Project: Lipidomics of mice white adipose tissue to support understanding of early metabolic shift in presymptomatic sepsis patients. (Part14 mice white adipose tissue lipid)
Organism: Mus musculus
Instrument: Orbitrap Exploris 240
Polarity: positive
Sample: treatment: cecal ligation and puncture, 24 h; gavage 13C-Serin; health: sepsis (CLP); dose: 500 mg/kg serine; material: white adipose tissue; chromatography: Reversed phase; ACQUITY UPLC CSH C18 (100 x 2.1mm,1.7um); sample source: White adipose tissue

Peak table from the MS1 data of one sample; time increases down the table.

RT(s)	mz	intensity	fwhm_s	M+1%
882	680.619	3.0e5	4	-
882	1446.162	2.6e5	3	-
882	1446.636	2.4e5	3	-
882	1469.423	2.2e5	3	-
882	1463.327	1.9e5	4	-
883	693.724	3.0e5	4	47
883	1416.278	2.4e5	36	124
883	685.576	2.4e5	4	-
885	1144.347	1.6e6	3	111
887	1008.364	1.6e6	4	94
887	634.541	3.0e5	3	-
887	670.598	2.3e5	5	50
887	786.660	2.7e5	4	49
887	847.293	2.3e5	3	-
887	846.292	2.3e5	5	-
887	848.292	2.2e5	3	40
887	726.659	1.9e5	4	50
888	684.650	1.5e6	3	40
888	696.614	1.0e6	5	49
888	715.545	4.6e5	4	45
888	625.577	4.3e5	3	49
888	738.660	3.4e5	4	60
888	701.569	3.2e5	5	53
888	1288.103	3.0e5	3	78
888	709.527	2.8e5	3	47
888	705.517	2.7e5	4	-
888	862.748	2.1e5	7	71
889	607.566	1.7e6	3	43
889	670.634	9.8e5	3	42
889	341.305	7.7e5	4	22
889	752.676	7.5e5	3	47
889	698.666	6.2e5	3	44
889	724.643	3.0e5	4	48
889	893.720	2.8e5	11	64
889	732.541	1.9e5	6	64
889	694.635	9.6e5	4	47
889	778.691	4.0e5	5	74
889	944.827	2.1e5	6	-
889	1298.143	2.0e5	4	88
889	750.660	1.9e5	5	-
889	919.736	1.9e5	19	-
890	668.619	8.9e5	5	46
890	673.575	7.7e5	5	54
890	722.629	7.2e5	6	53
890	727.584	3.1e5	6	57
890	764.676	2.5e5	5	53
890	743.558	2.0e5	5	-
890	1210.291	2.9e5	6	-
890	689.549	2.8e5	5	-
891	1368.184	2.0e5	3	-
892	1318.455	1.8e6	4	123
892	1304.421	6.4e5	3	110
892	1290.418	3.9e5	4	110
892	1303.419	3.5e5	4	-
892	1369.184	3.1e5	3	112
892	908.791	2.5e5	9	67
892	709.516	1.9e5	60	-
892	802.389	2.0e5	3	-
893	1459.232	6.6e5	11	113
893	1458.231	4.3e5	11	-
894	725.606	4.0e5	4	47
894	1278.333	3.3e5	4	125
894	980.278	1.2e6	4	92
894	720.650	5.4e5	4	55
896	650.645	1.4e6	4	50
896	672.627	9.6e5	4	54
896	723.734	5.8e5	4	56
896	632.634	4.6e5	4	48
896	916.796	4.0e5	5	60
896	715.562	1.8e5	3	-
896	694.635	7.2e5	4	42
896	964.337	3.6e5	4	85
896	634.650	2.8e5	8	45
896	914.782	2.3e5	19	-
897	707.740	2.4e5	4	44
898	744.654	2.2e6	6	49
898	738.550	1.2e6	23	45
898	1309.217	1.1e6	4	103
898	732.617	1.1e6	11	49
898	1308.216	8.0e5	4	-
898	800.716	6.5e5	7	65
898	786.701	5.5e5	6	55
898	753.546	4.8e5	5	50
898	1364.278	3.3e5	4	133
898	1420.167	2.2e5	4	85
898	757.648	5.4e5	7	-
899	684.614	6.4e5	13	54
899	740.676	3.4e5	9	44
899	689.569	3.2e5	4	42
899	1146.327	2.2e5	6	102
899	892.542	2.0e5	90	-
900	864.764	3.3e5	5	63
900	1398.266	2.8e5	16	127
900	812.654	2.7e5	4	-
900	710.630	1.8e6	4	47
900	1219.366	1.0e6	4	103
900	766.692	9.2e5	4	46
900	1218.366	8.4e5	4	-
900	715.585	7.6e5	5	56
900	752.678	3.7e5	4	51
900	731.561	3.4e5	4	-
900	1401.265	3.2e5	16	84
901	890.780	4.5e5	6	70
901	895.736	3.8e5	5	51
901	942.812	2.5e5	5	49
902	736.645	1.5e6	6	49
902	741.601	7.0e5	6	51
902	792.708	6.9e5	5	59
902	757.576	3.7e5	5	53
902	778.693	3.3e5	6	59
902	968.828	2.1e5	5	67
902	912.765	1.9e5	5	-
902	921.751	2.2e5	5	53
902	476.306	1.8e5	96	-
903	767.616	4.0e5	6	45
903	818.723	3.8e5	5	55
904	1082.383	1.1e6	4	104
904	762.661	8.7e5	5	52
904	620.707	5.6e5	4	49
904	783.590	2.6e5	5	51
904	1400.266	3.8e5	17	-
905	1378.442	3.4e5	4	109
905	1364.433	2.1e5	3	119
906	1392.474	1.3e6	3	127
906	1377.439	2.0e5	4	-
906	817.610	1.9e6	4	62
906	788.677	1.7e6	5	58
906	868.717	1.3e6	4	70
906	833.584	8.4e5	4	50
906	854.704	8.4e5	4	58
906	840.686	7.0e5	4	62
906	793.632	7.0e5	5	55
906	844.740	4.5e5	5	65
906	809.605	4.4e5	5	69
906	830.725	2.5e5	5	71
906	920.312	2.5e5	4	71
908	1353.348	2.4e5	3	120
910	1248.249	2.1e5	7	116
911	814.692	9.1e5	5	49
911	1054.297	8.5e5	3	103
911	819.648	4.2e5	5	51
911	835.621	3.6e5	5	50
911	870.757	3.1e5	6	65
911	856.741	2.1e5	6	53
912	1440.990	3.8e5	5	80
913	1038.357	2.3e5	3	87
914	757.649	5.0e5	7	-
914	1292.384	4.8e5	4	116
914	896.775	3.7e5	4	-
914	861.636	3.1e5	7	62
914	918.811	2.6e5	14	60
914	946.841	2.0e5	17	71
915	840.707	8.6e5	7	59
915	1471.960	5.9e5	5	86
915	845.664	3.8e5	8	69
915	675.590	3.5e5	3	54
915	882.756	2.8e5	5	55
915	1449.979	2.8e5	4	93
915	670.635	2.6e5	4	54
915	776.677	2.2e5	5	46
915	936.821	2.1e5	7	60
915	722.664	1.9e5	4	43
917	842.246	4.0e5	4	66
917	843.245	2.9e5	3	-
918	1467.493	1.3e6	3	113
918	1466.493	8.6e5	3	-
918	892.795	2.3e5	12	72
918	1438.455	2.1e5	3	111
918	802.690	2.0e5	7	52
918	906.851	2.0e5	9	69
918	866.779	1.8e5	5	67
919	1156.402	7.8e5	3	112
919	1452.459	3.7e5	3	116
919	897.752	2.0e5	5	77
919	1451.457	2.0e5	3	-
919	866.724	1.2e6	5	59
919	871.679	7.0e5	4	56
919	908.771	2.6e5	4	55
919	828.707	2.3e5	6	59
920	887.653	4.8e5	5	84
920	922.787	4.5e5	4	67
921	712.645	4.2e5	7	46
921	717.600	2.4e5	7	41
921	768.708	2.4e5	15	53
922	892.740	1.4e6	5	61
922	897.696	6.8e5	4	60
922	913.669	5.6e5	5	68
922	948.802	5.3e5	5	75
922	934.787	2.8e5	5	65
922	722.666	2.3e5	5	41
923	854.723	7.8e5	4	61
923	859.679	4.2e5	4	58
923	910.786	3.9e5	4	60
923	738.661	3.9e5	6	56
923	875.653	3.7e5	4	58
923	920.769	2.0e5	5	-
923	794.722	2.0e5	6	59
924	942.754	2.2e5	5	76
925	764.676	1.5e6	4	51
925	769.632	8.1e5	4	47
925	820.738	6.8e5	5	59
925	785.606	4.6e5	4	51
925	806.724	3.1e5	5	63
925	764.593	2.8e5	3	120
926	1367.405	3.5e5	3	109
926	1366.403	2.5e5	3	-
927	790.692	2.5e6	5	55
927	795.648	1.3e6	5	51
927	811.622	7.7e5	5	55
927	1128.316	5.8e5	4	107
927	832.740	5.2e5	5	59
927	878.256	4.8e5	4	166
927	846.754	9.9e5	7	58
929	1469.022	9.7e5	5	90
929	1473.976	3.2e5	4	70
929	837.637	1.9e6	5	57
929	858.756	1.2e6	5	65
930	872.770	2.5e6	5	61
930	648.739	5.8e5	4	57
930	623.002	3.6e5	4	111
930	844.734	1.5e6	9	45
932	1052.885	1.8e5	3	52
932	1231.421	5.7e5	3	94
932	1230.420	4.6e5	3	-
933	863.653	2.1e6	5	59
933	883.750	2.3e5	5	-
934	884.771	1.3e6	6	66
934	871.753	1.0e6	8	-
936	915.265	8.3e5	4	164
936	961.816	5.0e5	4	71
936	481.413	3.9e5	4	69
936	919.264	2.5e5	3	-
936	226.952	2.5e5	90	-
936	778.692	2.3e5	7	54
937	918.756	1.3e6	9	59
937	939.684	3.6e5	11	71
937	759.568	2.1e5	7	-
938	804.707	4.9e5	5	46
938	974.817	4.7e5	6	71
938	923.712	4.5e5	5	72
938	909.767	2.6e5	7	-
938	1441.423	2.0e5	3	115
938	960.802	1.9e5	5	-
938	964.832	3.5e5	5	67
938	860.769	2.6e5	5	55
939	935.781	4.6e5	5	-
939	934.882	2.0e5	6	61
939	614.134	1.9e5	3	-
940	944.770	2.4e6	4	67
940	830.724	1.2e6	5	55
940	949.727	1.0e6	4	60
940	965.700	8.6e5	4	68
940	886.786	7.6e5	4	58
940	1000.833	7.3e5	4	83
940	1202.334	5.6e5	3	105
940	835.678	5.5e5	5	58
940	986.817	4.3e5	5	82
940	972.801	3.7e5	4	66
940	851.653	3.2e5	5	50
940	920.700	2.8e5	3	-
942	856.739	1.3e6	7	60
942	912.798	7.1e5	12	-
942	861.695	6.2e5	6	65
942	877.668	5.4e5	5	45
942	1471.037	3.1e5	5	89
944	952.274	1.0e6	3	180
944	766.692	9.6e5	5	52
944	771.647	5.2e5	4	32
944	740.676	5.0e5	9	61
944	796.739	3.0e5	9	-
944	778.609	2.7e5	3	112
944	787.621	2.6e5	4	54
944	745.629	2.6e5	6	43
944	808.739	2.5e5	5	54
945	822.753	4.5e5	5	63
945	1304.440	3.3e5	4	129
945	903.683	2.0e5	4	-
946	882.754	6.0e5	5	64
946	813.637	1.2e6	5	55
946	887.710	2.9e5	5	69
947	797.663	2.4e6	5	55
947	834.754	1.1e6	5	62
948	951.743	6.1e5	4	-
948	967.715	3.9e5	5	63
948	925.725	2.0e6	4	66
948	946.785	1.9e6	4	63
948	976.832	1.7e6	4	70
948	941.699	1.4e6	4	71
948	962.818	1.1e6	5	66
948	949.803	6.1e5	4	-
948	1002.847	5.8e5	5	72
948	859.751	3.2e5	5	-
948	988.834	3.1e5	3	55
948	974.818	2.6e5	5	-
948	470.368	2.1e5	14	-
948	704.517	1.9e5	14	-
949	998.840	2.7e5	3	69
949	1054.900	2.3e5	3	-
949	440.358	2.2e5	117	-
949	473.377	2.0e5	25	-
949	811.603	2.0e5	5	-
950	637.018	7.8e5	3	78
950	885.767	6.7e5	6	-
950	760.463	2.2e5	111	-
950	774.567	2.0e5	7	-
950	463.131	2.1e5	3	-
951	848.516	3.3e5	18	-
951	720.539	3.0e5	3	-
952	943.700	5.6e5	6	66
952	701.526	2.8e5	5	-
952	424.362	1.8e5	3	-
952	1278.355	5.9e5	3	-
952	512.415	4.7e5	6	-
952	1276.354	3.9e5	3	-
953	989.785	2.1e6	4	173
953	911.786	1.2e6	7	-
953	972.803	7.5e5	3	87
953	884.768	5.6e5	3	-
953	570.458	4.1e5	15	-
954	228.105	4.9e5	7	-
954	203.086	2.1e6	4	-
954	868.740	9.0e5	3	-
954	959.684	7.1e5	4	75
954	224.196	7.0e5	3	-
954	986.701	6.1e5	5	-
954	224.446	3.8e5	3	-
954	432.280	3.7e5	9	-
955	966.848	2.1e6	5	59
955	980.865	1.8e6	5	72
955	937.796	1.3e6	5	-
955	897.865	9.8e5	3	-
955	910.785	9.1e5	4	-
955	764.572	3.9e5	11	-
955	708.723	3.6e5	7	-
956	684.604	1.0e6	7	-
956	969.715	1.0e6	6	70
956	227.449	4.7e5	5	-
957	742.675	2.2e6	9	56
957	976.833	1.7e6	4	69
957	862.784	6.7e5	4	-
957	962.818	6.6e5	3	86
957	974.817	5.4e5	5	-
958	683.601	1.5e6	9	-
958	1002.849	1.2e6	4	74
958	925.726	1.2e6	4	56
958	951.742	1.2e6	3	-
958	806.724	1.0e6	7	55
958	989.844	1.0e6	3	51
958	941.700	8.2e5	3	56
958	988.832	7.1e5	3	-
958	445.120	2.6e5	6	-
958	710.394	2.2e5	3	-
958	774.566	2.0e5	5	-
958	943.715	1.8e6	4	-
958	964.832	1.4e6	5	64
958	837.694	9.2e5	5	55
958	889.805	9.0e5	4	29
958	967.716	7.9e5	4	64
958	875.789	4.0e5	5	-
958	811.678	3.2e5	4	-
958	616.463	1.8e5	10	-
959	927.741	2.6e6	4	65
959	951.818	8.5e5	8	-
959	853.668	4.8e5	4	55
959	945.719	4.8e5	4	-
959	722.561	3.6e5	8	45
960	728.659	2.1e6	9	52
960	226.951	3.0e5	9	-
960	716.437	2.0e5	8	-
960	915.820	1.6e6	6	37
961	863.710	2.4e6	5	62
961	879.684	1.3e6	5	58
961	1026.293	8.0e5	3	190
961	295.957	3.3e5	11	-
962	721.552	8.8e5	8	-
962	371.240	2.2e5	9	-
962	889.726	2.0e6	4	65
962	941.836	1.4e6	5	-
962	905.699	1.2e6	4	62
963	288.922	4.6e5	11	-
964	1350.372	2.8e5	3	126
964	953.758	9.5e5	5	57
964	1004.864	8.4e5	5	79
964	969.731	6.8e5	5	67
965	948.801	2.5e6	6	-
965	943.715	1.9e6	4	69
965	799.679	1.6e6	4	53
965	815.652	7.4e5	3	51
965	990.849	4.5e5	5	82
965	915.741	2.9e5	3	47
965	789.637	2.2e5	3	-
966	964.833	1.7e6	3	53
966	950.814	1.7e6	5	55
966	824.769	8.6e5	5	56
966	836.770	8.2e5	5	76
966	910.786	7.0e5	5	70
966	304.300	2.6e5	11	-
966	811.758	2.2e5	4	-
966	768.708	1.2e6	7	47
966	368.425	2.2e5	10	-
